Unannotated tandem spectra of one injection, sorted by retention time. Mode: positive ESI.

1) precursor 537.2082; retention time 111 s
142.035 | 0.05; 173.095 | 0.05; 174.120 | 0.04; 190.109 | 0.08; 222.084 | 0.05; 225.109 | 0.19; 226.110 | 0.05; 248.081 | 0.05; 267.150 | 0.05; 269.133 | 0.05; 271.159 | 0.05; 281.104 | 0.05; 295.164 | 0.05; 299.166 | 0.05; 337.103 | 1.00; 337.729 | 0.05; 338.104 | 0.19; 365.131 | 0.12

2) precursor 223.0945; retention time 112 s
85.095 | 0.10; 94.900 | 0.10; 99.040 | 0.12; 102.066 | 0.10; 115.965 | 0.12; 125.058 | 0.12; 125.096 | 0.13; 135.045 | 0.12; 149.049 | 0.11; 160.989 | 0.10; 163.026 | 0.11; 163.097 | 0.12; 164.068 | 0.11; 174.070 | 0.12; 206.121 | 0.12; 207.139 | 0.10; 215.063 | 0.11; 223.095 | 1.00

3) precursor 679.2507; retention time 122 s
106.983 | 0.03; 139.064 | 0.03; 167.071 | 0.03; 183.796 | 0.04; 185.083 | 0.07; 188.127 | 0.03; 208.133 | 0.03; 297.127 | 0.04; 327.078 | 0.03; 329.098 | 0.03; 337.105 | 0.53; 338.109 | 0.08; 365.137 | 1.00; 366.140 | 0.29; 367.148 | 0.06; 431.130 | 0.03; 479.192 | 0.03; 498.144 | 0.03

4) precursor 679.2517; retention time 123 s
234.171 | 0.05; 259.061 | 0.10; 281.108 | 0.05; 285.054 | 0.06; 325.157 | 0.05; 337.105 | 0.49; 338.108 | 0.15; 339.110 | 0.06; 363.182 | 0.05; 365.137 | 1.00; 365.181 | 0.07; 366.139 | 0.20; 367.136 | 0.05; 396.127 | 0.05; 400.046 | 0.06; 400.137 | 0.05; 426.080 | 0.05; 528.258 | 0.05

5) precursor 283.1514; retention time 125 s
89.058 | 0.18; 105.031 | 0.16; 114.098 | 0.18; 128.109 | 0.16; 133.089 | 0.46; 133.102 | 0.18; 173.056 | 0.18; 187.101 | 0.18; 207.113 | 0.17; 213.025 | 0.17; 220.101 | 0.19; 223.093 | 0.38; 243.243 | 0.17; 251.112 | 0.18; 260.109 | 0.19; 265.121 | 0.32; 265.132 | 0.24; 283.153 | 1.00

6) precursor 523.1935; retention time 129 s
139.037 | 0.12; 157.051 | 0.06; 157.146 | 0.06; 209.079 | 0.11; 210.079 | 0.07; 211.206 | 0.05; 227.089 | 0.05; 267.157 | 0.06; 283.152 | 0.09; 287.151 | 0.05; 314.122 | 0.05; 319.127 | 0.06; 337.104 | 1.00; 338.109 | 0.31; 338.171 | 0.05; 340.224 | 0.06; 360.138 | 0.07; 380.111 | 0.06

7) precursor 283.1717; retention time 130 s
89.057 | 0.17; 105.031 | 0.15; 127.074 | 0.14; 133.086 | 0.21; 137.134 | 0.15; 167.066 | 0.21; 173.140 | 0.14; 179.115 | 0.14; 179.142 | 0.17; 183.098 | 0.14; 195.175 | 0.16; 207.104 | 0.18; 242.115 | 0.14; 265.107 | 0.20; 265.141 | 0.33; 267.160 | 0.29; 270.086 | 0.18; 283.173 | 1.00

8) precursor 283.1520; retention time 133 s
95.051 | 0.16; 98.094 | 0.15; 105.029 | 0.23; 114.090 | 0.16; 122.101 | 0.15; 125.056 | 0.16; 127.130 | 0.16; 139.075 | 0.17; 143.074 | 0.15; 145.050 | 0.15; 177.111 | 0.19; 183.101 | 0.21; 211.111 | 0.25; 253.088 | 0.24; 265.140 | 0.18; 265.185 | 0.15; 279.068 | 0.15; 283.150 | 1.00

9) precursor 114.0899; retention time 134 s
96.077 | 0.08; 97.061 | 0.08; 114.090 | 1.00

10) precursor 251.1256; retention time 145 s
86.096 | 0.04; 99.041 | 0.05; 111.087 | 0.04; 113.057 | 0.04; 141.092 | 0.04; 147.076 | 0.05; 149.098 | 0.05; 150.095 | 0.06; 151.817 | 0.04; 163.079 | 0.04; 164.203 | 0.04; 169.135 | 0.04; 193.090 | 0.04; 214.103 | 0.05; 215.094 | 0.05; 229.070 | 0.05; 238.099 | 0.04; 251.126 | 1.00

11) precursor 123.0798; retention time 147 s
76.879 | 0.14; 79.015 | 0.15; 79.054 | 0.16; 80.054 | 0.14; 81.064 | 0.14; 82.023 | 0.15; 82.075 | 0.11; 95.084 | 0.23; 96.094 | 0.12; 105.004 | 0.07; 105.033 | 0.18; 105.072 | 0.12; 106.072 | 0.12; 123.078 | 1.00

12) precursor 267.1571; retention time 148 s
107.125 | 0.21; 109.064 | 0.23; 112.086 | 0.24; 125.055 | 0.22; 147.189 | 0.23; 174.077 | 0.23; 187.082 | 0.26; 189.053 | 0.23; 203.079 | 0.23; 203.103 | 0.22; 209.079 | 0.49; 213.146 | 0.25; 227.134 | 0.22; 233.143 | 0.23; 245.069 | 0.35; 249.114 | 0.63; 249.147 | 0.36; 267.157 | 1.00

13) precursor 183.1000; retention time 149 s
93.067 | 0.20; 99.044 | 0.18; 122.047 | 0.22; 123.044 | 0.20; 125.062 | 0.21; 137.094 | 0.29; 137.127 | 0.18; 138.097 | 0.19; 139.073 | 0.30; 150.043 | 0.24; 153.055 | 0.21; 155.104 | 0.18; 160.969 | 0.18; 165.090 | 0.39; 167.073 | 0.24; 167.106 | 0.23; 172.061 | 0.20; 183.101 | 1.00

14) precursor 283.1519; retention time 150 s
97.103 | 0.05; 99.040 | 0.05; 113.061 | 0.06; 133.063 | 0.04; 159.113 | 0.04; 167.072 | 0.06; 167.102 | 0.07; 177.165 | 0.05; 181.079 | 0.05; 193.111 | 0.10; 207.137 | 0.05; 209.120 | 0.07; 213.123 | 0.04; 249.151 | 0.05; 265.143 | 0.25; 266.147 | 0.04; 267.168 | 0.09; 283.150 | 1.00

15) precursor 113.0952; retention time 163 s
85.062 | 0.15; 93.071 | 0.13; 95.085 | 0.99; 96.088 | 0.16; 113.096 | 1.00

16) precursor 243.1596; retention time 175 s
95.084 | 0.46; 99.044 | 0.73; 109.065 | 0.50; 112.002 | 0.36; 119.084 | 0.49; 125.098 | 0.42; 128.081 | 0.34; 143.106 | 0.97; 161.097 | 0.36; 167.106 | 0.41; 170.060 | 0.34; 183.101 | 0.38; 207.101 | 0.91; 224.077 | 0.35; 224.139 | 0.35; 225.153 | 0.36; 227.124 | 0.45; 243.161 | 1.00

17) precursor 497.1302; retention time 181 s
137.057 | 0.02; 155.071 | 0.04; 163.072 | 0.02; 180.082 | 0.02; 181.049 | 1.00; 182.052 | 0.19; 186.110 | 0.02; 199.060 | 0.11; 200.068 | 0.02; 227.165 | 0.02; 267.157 | 0.09; 268.159 | 0.02; 273.102 | 0.02; 301.103 | 0.02; 303.090 | 0.02; 325.092 | 0.07; 343.103 | 0.10; 344.105 | 0.04

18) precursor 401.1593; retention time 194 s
141.087 | 0.32; 148.121 | 0.29; 162.096 | 0.28; 167.068 | 0.61; 211.092 | 0.94; 217.086 | 0.61; 247.095 | 1.00; 260.058 | 0.31; 331.112 | 0.33; 347.199 | 0.31; 349.163 | 0.31; 349.201 | 0.46; 365.233 | 0.31; 367.209 | 0.32; 367.245 | 0.35; 371.156 | 0.32; 383.145 | 0.96; 401.161 | 0.93

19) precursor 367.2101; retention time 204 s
95.046 | 0.05; 97.030 | 0.05; 153.091 | 0.06; 167.073 | 0.05; 167.105 | 0.05; 183.102 | 0.05; 250.149 | 0.05; 251.125 | 0.08; 252.128 | 0.05; 291.159 | 0.05; 293.137 | 0.07; 309.163 | 0.05; 333.202 | 0.05; 349.195 | 0.10; 350.208 | 0.05; 365.132 | 0.19; 365.192 | 0.13; 367.212 | 1.00

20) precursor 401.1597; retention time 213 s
151.038 | 0.63; 151.110 | 0.51; 165.015 | 0.60; 167.107 | 0.57; 179.032 | 0.47; 221.114 | 0.85; 233.116 | 0.49; 239.126 | 0.50; 247.063 | 0.49; 249.116 | 0.90; 303.083 | 0.61; 349.200 | 0.79; 367.206 | 0.52; 368.213 | 0.48; 383.233 | 0.47; 399.109 | 0.54; 399.305 | 0.58; 401.164 | 1.00

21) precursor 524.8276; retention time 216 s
89.058 | 0.62; 97.064 | 0.16; 133.085 | 0.35; 175.120 | 0.17; 181.048 | 0.27; 209.114 | 0.25; 221.141 | 0.21; 230.158 | 0.16; 251.131 | 0.18; 290.206 | 0.17; 337.104 | 1.00; 338.111 | 0.20; 505.247 | 0.24; 522.264 | 0.20; 522.294 | 0.21; 523.207 | 0.24; 523.249 | 0.40; 523.285 | 0.34

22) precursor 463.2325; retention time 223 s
107.049 | 0.83; 123.044 | 0.50; 145.065 | 0.49; 189.125 | 0.56; 211.072 | 0.49; 215.064 | 0.46; 251.125 | 0.46; 261.174 | 0.59; 283.172 | 1.00; 291.121 | 0.48; 309.166 | 0.46; 349.184 | 0.79; 373.182 | 0.57; 427.214 | 0.60; 429.265 | 0.54; 461.229 | 0.47; 461.276 | 0.81; 463.226 | 0.73

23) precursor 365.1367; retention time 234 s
107.050 | 0.08; 125.093 | 0.11; 160.115 | 0.08; 163.078 | 0.10; 164.137 | 0.08; 165.124 | 0.12; 167.071 | 0.09; 173.135 | 0.08; 179.006 | 0.07; 207.096 | 0.09; 221.118 | 0.08; 267.162 | 0.10; 322.214 | 0.08; 323.232 | 0.08; 363.143 | 0.11; 363.178 | 0.18; 363.218 | 0.14; 365.139 | 1.00

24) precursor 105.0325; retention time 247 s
88.986 | 0.06; 105.032 | 1.00

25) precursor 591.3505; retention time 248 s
113.059 | 0.04; 127.110 | 0.04; 139.108 | 0.04; 175.118 | 0.06; 191.086 | 0.07; 230.152 | 0.06; 233.132 | 0.17; 234.137 | 0.05; 245.141 | 0.05; 251.121 | 0.04; 278.190 | 1.00; 279.193 | 0.25; 350.212 | 0.04; 351.179 | 0.06; 351.216 | 0.11; 352.175 | 0.04; 354.190 | 0.06; 589.290 | 0.05

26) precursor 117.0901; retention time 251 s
98.057 | 0.82; 117.089 | 1.00

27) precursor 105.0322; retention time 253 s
90.022 | 0.20; 105.032 | 1.00

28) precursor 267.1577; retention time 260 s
81.071 | 0.15; 91.051 | 0.14; 105.037 | 0.14; 113.095 | 0.15; 119.083 | 0.16; 121.069 | 0.14; 127.074 | 0.23; 135.081 | 0.19; 145.100 | 0.15; 147.115 | 0.14; 169.086 | 0.15; 176.119 | 0.14; 195.049 | 0.21; 235.087 | 0.18; 249.143 | 0.23; 249.173 | 0.23; 251.123 | 0.16; 267.155 | 1.00

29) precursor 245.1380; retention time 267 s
97.099 | 0.34; 99.083 | 0.29; 100.922 | 0.35; 107.084 | 0.36; 121.102 | 0.32; 135.100 | 0.29; 149.088 | 0.34; 153.093 | 0.27; 154.068 | 0.30; 171.100 | 0.30; 183.098 | 0.31; 209.146 | 0.31; 210.153 | 0.30; 214.082 | 0.43; 227.155 | 0.34; 229.142 | 0.31; 229.187 | 0.29; 245.135 | 1.00

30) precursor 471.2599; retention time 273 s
109.063 | 0.20; 121.099 | 0.17; 125.096 | 0.22; 133.164 | 0.15; 177.116 | 0.15; 227.126 | 0.21; 233.081 | 0.33; 245.149 | 0.18; 261.110 | 1.00; 262.111 | 0.16; 375.216 | 0.21; 417.280 | 0.17; 435.269 | 0.25; 439.227 | 0.14; 453.245 | 0.23; 453.301 | 0.15; 469.307 | 0.16; 471.262 | 0.39

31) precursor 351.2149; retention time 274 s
93.065 | 0.08; 107.095 | 0.08; 123.119 | 0.08; 151.090 | 0.10; 177.107 | 0.07; 179.149 | 0.09; 183.109 | 0.08; 185.097 | 0.08; 187.112 | 0.07; 198.135 | 0.07; 206.173 | 0.07; 271.185 | 0.07; 278.223 | 0.11; 292.166 | 0.11; 333.298 | 0.08; 349.161 | 0.08; 349.198 | 0.10; 351.215 | 1.00

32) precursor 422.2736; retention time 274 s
96.093 | 0.14; 132.058 | 0.14; 139.111 | 0.16; 166.126 | 0.14; 167.101 | 0.15; 195.117 | 0.15; 221.164 | 0.17; 246.116 | 0.14; 294.123 | 0.15; 305.158 | 0.15; 311.097 | 0.13; 369.228 | 0.18; 387.238 | 1.00; 388.238 | 0.38; 389.237 | 0.19; 403.222 | 0.16; 420.249 | 0.18; 420.273 | 0.14

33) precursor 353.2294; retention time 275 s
114.059 | 0.17; 119.082 | 0.19; 135.078 | 0.26; 149.060 | 0.13; 163.069 | 0.20; 163.112 | 0.17; 163.186 | 0.14; 165.126 | 0.15; 166.127 | 0.14; 193.916 | 0.13; 261.192 | 0.21; 334.223 | 0.13; 335.183 | 0.19; 336.190 | 0.17; 351.177 | 0.16; 351.216 | 0.64; 351.277 | 0.14; 353.229 | 1.00

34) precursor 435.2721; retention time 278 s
109.099 | 0.13; 113.059 | 0.13; 125.096 | 0.17; 171.101 | 0.10; 179.106 | 0.11; 189.113 | 0.11; 213.113 | 0.13; 227.126 | 0.38; 228.131 | 0.16; 245.137 | 0.30; 246.145 | 0.11; 397.227 | 0.18; 401.216 | 0.16; 415.236 | 0.22; 416.235 | 0.11; 433.221 | 0.11; 433.256 | 0.35; 435.271 | 1.00

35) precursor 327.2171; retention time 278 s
85.027 | 0.32; 109.062 | 0.50; 121.100 | 0.62; 123.080 | 0.57; 125.095 | 0.74; 127.114 | 0.32; 133.101 | 0.32; 139.107 | 0.47; 209.117 | 0.31; 249.147 | 0.42; 275.202 | 0.39; 283.174 | 0.31; 293.211 | 1.00; 294.212 | 0.34; 307.190 | 0.49; 308.184 | 0.32; 311.217 | 0.88; 325.194 | 0.48

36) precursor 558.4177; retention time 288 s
117.090 | 0.71; 125.094 | 0.37; 126.096 | 0.37; 143.074 | 0.36; 157.085 | 0.45; 175.133 | 0.50; 211.166 | 0.30; 213.113 | 0.57; 227.128 | 0.35; 291.218 | 0.53; 373.187 | 0.30; 387.202 | 0.33; 401.218 | 1.00; 525.269 | 0.43; 541.392 | 0.62; 543.276 | 0.60; 543.386 | 0.33; 558.423 | 0.77

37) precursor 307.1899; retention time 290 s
93.069 | 0.37; 123.113 | 0.33; 125.052 | 0.35; 141.089 | 0.37; 157.101 | 0.40; 161.110 | 0.43; 165.091 | 0.58; 173.077 | 0.34; 175.094 | 0.64; 185.124 | 0.36; 199.102 | 0.37; 247.154 | 0.65; 252.099 | 0.42; 269.094 | 0.38; 288.199 | 0.38; 289.179 | 0.83; 290.178 | 0.81; 291.193 | 1.00

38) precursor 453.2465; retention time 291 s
110.071 | 0.04; 133.095 | 0.05; 135.115 | 0.04; 146.103 | 0.04; 163.108 | 0.08; 190.115 | 0.04; 195.147 | 0.04; 209.149 | 0.05; 211.166 | 0.04; 228.134 | 0.04; 263.172 | 0.04; 319.191 | 0.04; 335.016 | 0.04; 351.214 | 0.05; 373.251 | 0.04; 435.235 | 0.05; 451.263 | 0.11; 453.245 | 1.00

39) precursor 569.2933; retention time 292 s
177.051 | 0.06; 183.103 | 0.07; 199.097 | 0.07; 209.148 | 0.07; 227.127 | 0.07; 231.123 | 0.09; 309.202 | 0.07; 321.202 | 0.07; 377.229 | 0.06; 395.203 | 0.10; 409.186 | 0.07; 413.217 | 0.07; 423.192 | 0.07; 533.307 | 0.10; 566.374 | 0.23; 567.269 | 0.06; 567.320 | 0.20; 569.294 | 1.00

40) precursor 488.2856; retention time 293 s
118.089 | 0.33; 125.097 | 0.40; 132.099 | 0.32; 153.089 | 0.55; 163.111 | 0.38; 164.086 | 0.32; 167.108 | 0.47; 175.152 | 0.33; 209.113 | 0.42; 227.126 | 0.73; 228.131 | 0.36; 245.140 | 1.00; 269.134 | 0.88; 281.134 | 0.40; 283.153 | 0.45; 453.243 | 0.91; 453.335 | 0.61; 472.257 | 0.36

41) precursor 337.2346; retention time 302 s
127.108 | 0.18; 137.058 | 0.22; 151.124 | 0.14; 161.095 | 0.15; 163.077 | 0.20; 210.110 | 0.14; 242.075 | 0.13; 259.167 | 0.20; 270.005 | 0.15; 291.209 | 0.14; 300.231 | 0.15; 301.215 | 0.18; 303.160 | 0.14; 310.695 | 0.15; 320.963 | 0.17; 321.166 | 0.34; 335.215 | 0.18; 337.237 | 1.00

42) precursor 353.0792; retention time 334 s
85.060 | 0.32; 99.046 | 0.29; 107.088 | 0.31; 113.055 | 0.30; 113.091 | 0.29; 135.116 | 0.29; 163.110 | 0.29; 174.125 | 0.28; 263.289 | 0.31; 279.229 | 0.32; 292.211 | 0.38; 299.228 | 0.30; 319.226 | 0.37; 326.151 | 0.28; 334.249 | 0.29; 335.260 | 0.51; 351.207 | 0.48; 353.079 | 1.00

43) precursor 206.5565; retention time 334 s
74.940 | 0.18; 96.030 | 0.20; 105.032 | 1.00; 106.038 | 0.16; 107.047 | 0.21; 109.097 | 0.25; 121.061 | 0.16; 136.042 | 0.17; 148.085 | 0.23; 160.988 | 0.45; 161.997 | 0.16; 165.109 | 0.20; 165.132 | 0.22; 171.103 | 0.19; 186.045 | 0.18; 195.041 | 0.22; 197.010 | 0.38; 204.056 | 0.29

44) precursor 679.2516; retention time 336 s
95.082 | 0.04; 171.099 | 0.05; 179.099 | 0.05; 184.075 | 0.08; 223.135 | 0.05; 337.105 | 0.59; 337.270 | 0.07; 338.106 | 0.12; 365.137 | 1.00; 365.228 | 0.06; 366.140 | 0.29; 367.147 | 0.05; 367.245 | 0.11; 368.241 | 0.06; 641.342 | 0.04; 647.341 | 0.06; 660.452 | 0.05; 677.416 | 0.07

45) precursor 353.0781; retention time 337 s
85.110 | 0.45; 95.084 | 0.74; 131.080 | 0.43; 153.125 | 0.41; 157.123 | 0.44; 188.135 | 0.42; 197.120 | 0.41; 233.080 | 0.47; 238.160 | 0.52; 258.156 | 0.49; 261.226 | 0.68; 284.205 | 0.41; 303.012 | 0.45; 334.685 | 0.44; 343.131 | 0.43; 345.743 | 0.43; 351.119 | 0.43; 353.077 | 1.00

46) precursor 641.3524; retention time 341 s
107.084 | 0.18; 149.058 | 0.65; 187.113 | 0.16; 227.128 | 1.00; 245.146 | 0.17; 293.213 | 0.17; 315.122 | 0.29; 329.172 | 0.47; 397.222 | 0.41; 415.232 | 0.55; 453.249 | 0.70; 454.255 | 0.27; 484.301 | 0.16; 623.346 | 0.38; 623.398 | 0.19; 624.350 | 0.22; 625.352 | 0.19; 639.419 | 0.16

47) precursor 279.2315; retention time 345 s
91.053 | 0.23; 93.071 | 0.50; 95.084 | 0.39; 107.084 | 0.26; 109.100 | 0.33; 115.069 | 0.24; 117.070 | 0.65; 141.127 | 0.24; 155.087 | 0.22; 163.144 | 0.22; 180.167 | 0.21; 184.143 | 0.23; 201.050 | 0.25; 222.057 | 0.21; 233.134 | 0.32; 245.239 | 0.31; 261.226 | 0.22; 279.233 | 1.00

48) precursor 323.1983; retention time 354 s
109.003 | 0.08; 136.999 | 1.00; 138.004 | 0.06; 138.125 | 0.03; 145.101 | 0.04; 155.011 | 0.19; 165.093 | 0.04; 177.123 | 0.03; 193.064 | 0.15; 195.079 | 0.06; 211.073 | 0.26; 212.078 | 0.05; 223.075 | 0.04; 267.135 | 0.25; 279.098 | 0.06; 305.244 | 0.04; 307.147 | 0.04; 323.198 | 0.40

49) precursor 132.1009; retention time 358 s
86.094 | 0.61; 113.963 | 0.16; 127.949 | 0.11; 132.100 | 1.00

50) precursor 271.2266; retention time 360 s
95.084 | 0.09; 105.072 | 0.08; 109.102 | 0.19; 111.082 | 0.14; 121.118 | 0.08; 123.115 | 0.12; 127.074 | 0.08; 135.115 | 0.09; 153.130 | 0.08; 179.142 | 0.09; 207.212 | 0.12; 225.222 | 0.16; 232.104 | 0.08; 235.206 | 0.13; 244.065 | 0.08; 253.218 | 0.24; 254.212 | 0.08; 271.228 | 1.00

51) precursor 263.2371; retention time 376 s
81.069 | 0.14; 95.083 | 0.26; 99.079 | 0.19; 119.085 | 0.17; 123.114 | 0.19; 133.101 | 0.19; 137.133 | 0.24; 149.132 | 0.21; 151.146 | 0.13; 163.145 | 0.15; 165.127 | 0.12; 189.195 | 0.12; 206.196 | 0.15; 230.952 | 0.12; 245.225 | 0.20; 246.160 | 0.13; 259.122 | 0.15; 263.238 | 1.00

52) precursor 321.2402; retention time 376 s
95.084 | 0.06; 98.102 | 0.07; 109.106 | 0.07; 125.099 | 0.07; 141.092 | 0.07; 143.104 | 0.06; 163.155 | 0.06; 169.133 | 0.09; 179.179 | 0.06; 229.173 | 0.07; 238.219 | 0.07; 275.227 | 0.06; 280.023 | 0.06; 281.245 | 0.07; 290.165 | 0.08; 302.221 | 0.06; 303.225 | 0.13; 321.243 | 1.00

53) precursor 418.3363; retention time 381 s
123.034 | 0.07; 141.049 | 0.21; 159.064 | 0.34; 169.049 | 0.54; 177.144 | 0.06; 187.065 | 0.60; 188.069 | 0.10; 197.052 | 0.10; 215.066 | 0.62; 243.141 | 0.12; 271.141 | 1.00; 272.143 | 0.11; 299.216 | 0.27; 300.220 | 0.11; 327.217 | 0.19; 345.233 | 0.09; 401.306 | 0.59; 402.311 | 0.08

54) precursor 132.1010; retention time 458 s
86.095 | 0.43; 87.024 | 0.14; 109.029 | 0.15; 111.020 | 0.29; 132.101 | 1.00

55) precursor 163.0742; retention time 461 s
105.032 | 0.58; 106.037 | 0.45; 121.023 | 0.35; 163.076 | 1.00

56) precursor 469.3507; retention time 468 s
89.058 | 0.36; 97.116 | 0.21; 105.035 | 0.17; 109.101 | 0.18; 139.072 | 0.17; 157.084 | 0.22; 161.133 | 0.19; 175.099 | 0.21; 195.113 | 0.18; 234.182 | 0.20; 243.208 | 0.19; 245.230 | 0.20; 247.186 | 0.18; 425.341 | 0.26; 449.383 | 0.33; 450.385 | 0.22; 453.340 | 0.41; 469.351 | 1.00

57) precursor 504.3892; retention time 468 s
136.053 | 0.14; 157.084 | 0.36; 165.162 | 0.13; 181.046 | 0.13; 213.110 | 0.74; 214.116 | 0.20; 229.103 | 0.22; 231.123 | 0.25; 232.124 | 0.23; 261.116 | 0.14; 271.136 | 0.13; 313.274 | 0.50; 415.264 | 0.12; 467.340 | 0.16; 469.353 | 1.00; 470.359 | 0.36; 501.373 | 0.15; 502.376 | 0.21

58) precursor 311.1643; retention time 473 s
95.084 | 0.13; 97.062 | 0.12; 107.086 | 0.11; 123.081 | 0.14; 135.043 | 0.42; 146.072 | 0.13; 149.093 | 0.13; 153.017 | 0.11; 153.090 | 0.17; 161.096 | 0.56; 161.133 | 0.28; 162.098 | 0.21; 191.103 | 0.15; 209.048 | 0.13; 222.057 | 0.14; 227.188 | 0.12; 293.169 | 0.16; 311.168 | 1.00

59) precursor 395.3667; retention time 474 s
80.980 | 0.22; 131.081 | 0.36; 133.101 | 0.54; 145.098 | 0.34; 149.129 | 0.25; 151.100 | 0.23; 159.116 | 0.34; 161.130 | 0.23; 173.128 | 0.32; 184.124 | 0.22; 199.145 | 0.29; 241.194 | 0.32; 287.277 | 0.22; 301.291 | 0.25; 322.331 | 0.24; 377.325 | 0.62; 393.297 | 0.48; 395.367 | 1.00

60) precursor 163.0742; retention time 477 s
105.030 | 0.65; 105.905 | 0.11; 106.038 | 0.17; 106.119 | 0.04; 154.081 | 0.18; 163.077 | 1.00

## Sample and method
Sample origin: Homo sapiens
Instrument: maXis
Preparation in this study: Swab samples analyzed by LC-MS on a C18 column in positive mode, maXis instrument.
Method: C18 column, positive mode, maXis
Material: skin swab, nose
Title: Surferbiome London
Repository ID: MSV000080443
